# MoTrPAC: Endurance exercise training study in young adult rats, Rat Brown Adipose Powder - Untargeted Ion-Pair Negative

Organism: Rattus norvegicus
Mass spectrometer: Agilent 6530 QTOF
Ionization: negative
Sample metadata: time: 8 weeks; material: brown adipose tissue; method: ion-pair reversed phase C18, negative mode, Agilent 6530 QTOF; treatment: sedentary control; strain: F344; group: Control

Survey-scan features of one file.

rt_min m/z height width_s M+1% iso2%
1.24 214.049 4.0e4 4 - -
1.24 792.246 3.5e4 3 31 20
1.24 402.165 3.3e4 4 - -
1.24 542.216 3.1e4 3 - -
1.24 799.319 2.7e4 3 - -
1.24 285.113 2.3e4 4 - -
1.24 500.169 1.8e4 3 - -
1.24 471.152 1.6e4 4 - -
1.24 1049.347 1.5e4 3 - -
1.24 573.222 1.5e4 4 - -
1.24 361.139 1.3e4 4 - -
1.24 1174.362 1.1e4 3 - -
1.26 381.111 2.5e5 5 14 6
1.26 506.125 5.3e4 6 - -
1.26 79.959 4.0e4 7 - -
1.26 763.228 3.9e4 4 - -
1.26 888.241 3.5e4 4 - -
1.26 1013.256 3.2e4 4 - -
1.26 660.158 2.7e4 4 - -
1.26 1138.270 2.6e4 4 39 34
1.26 917.260 2.1e4 4 - -
1.26 633.138 2.0e4 5 - -
1.26 846.196 1.5e4 3 - -
1.26 1096.225 1.5e4 3 - -
1.26 971.210 1.5e4 4 - -
1.26 721.181 1.5e4 5 - -
1.28 124.009 4.2e5 7 3 5
1.28 249.023 1.7e5 5 6 9
1.28 499.053 1.3e5 4 15 20
1.28 631.140 1.1e5 5 - -
1.28 756.155 8.8e4 4 23 23
1.28 749.082 7.2e4 4 21 32
1.28 881.169 6.7e4 4 - -
1.28 874.096 6.5e4 4 29 40
1.28 624.067 6.4e4 4 19 25
1.28 1131.199 5.2e4 4 38 41
1.28 1006.183 5.2e4 4 36 36
1.28 999.111 4.2e4 4 - -
1.28 1124.125 2.5e4 4 - -
1.28 589.093 2.4e4 4 18 13
